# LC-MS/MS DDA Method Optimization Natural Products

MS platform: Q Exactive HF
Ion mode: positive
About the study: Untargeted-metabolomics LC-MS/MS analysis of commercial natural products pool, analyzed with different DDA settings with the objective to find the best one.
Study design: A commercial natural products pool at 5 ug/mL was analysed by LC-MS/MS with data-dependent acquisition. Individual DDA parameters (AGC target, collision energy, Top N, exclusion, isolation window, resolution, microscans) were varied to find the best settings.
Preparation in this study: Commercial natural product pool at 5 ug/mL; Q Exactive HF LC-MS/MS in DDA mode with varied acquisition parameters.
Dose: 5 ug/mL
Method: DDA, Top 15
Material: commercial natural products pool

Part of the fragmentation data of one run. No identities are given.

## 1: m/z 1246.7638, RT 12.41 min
566.8875: 50, 498.9008: 63, 430.9138: 312, 362.9269: 274, 303.3341: 47, 294.9402: 79, 226.9516: 1000, 158.9643: 250, 90.9773: 168

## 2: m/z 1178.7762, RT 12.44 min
566.8870: 44, 498.8990: 82, 430.9138: 308, 362.9259: 272, 294.9396: 51, 226.9516: 1000, 219.0121: 59, 158.9641: 295, 90.9772: 203

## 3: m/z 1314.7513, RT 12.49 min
634.8723: 39, 566.8880: 84, 498.9010: 111, 430.9140: 323, 362.9261: 250, 294.9398: 56, 226.9515: 1000, 220.9334: 34, 158.9642: 260, 90.9771: 171

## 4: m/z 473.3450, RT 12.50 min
473.3456: 1000, 303.3181: 71, 217.7445: 219, 200.9517: 52, 132.9870: 82, 132.9673: 42, 90.9771: 56, 74.0968: 78, 64.9779: 127

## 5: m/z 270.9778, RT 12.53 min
135.0029: 1000, 116.9098: 32

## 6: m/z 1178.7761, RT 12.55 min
566.8855: 36, 498.9034: 71, 430.9140: 346, 362.9263: 294, 294.9400: 34, 226.9516: 1000, 158.9642: 378, 90.9771: 234

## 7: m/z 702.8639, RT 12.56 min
362.9261: 48, 226.9516: 1000, 158.9642: 601, 90.9772: 695

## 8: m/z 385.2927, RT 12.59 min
385.2932: 1000, 303.3238: 123, 299.3231: 55, 74.0970: 84, 64.9019: 48

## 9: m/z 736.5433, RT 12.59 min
551.3213: 57, 495.2653: 96, 448.9247: 59, 333.2393: 65, 226.9520: 172, 158.9639: 120, 140.1825: 52, 98.0185: 52, 90.9773: 191, 74.0970: 1000, 67.0321: 48, 58.0026: 49, 57.0706: 80

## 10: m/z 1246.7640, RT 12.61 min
566.8867: 52, 498.9008: 78, 430.9144: 314, 362.9264: 271, 294.9394: 61, 226.9517: 1000, 158.9644: 311, 90.9772: 226

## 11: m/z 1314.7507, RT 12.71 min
566.8889: 80, 498.8999: 108, 430.9142: 306, 362.9259: 277, 294.9403: 62, 226.9514: 1000, 158.9641: 315, 90.9772: 181

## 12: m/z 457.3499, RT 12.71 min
457.3513: 1000, 360.5082: 54, 252.9668: 68, 220.4940: 161, 133.8042: 57, 99.1848: 51, 73.3157: 57, 71.4992: 53, 51.5615: 56
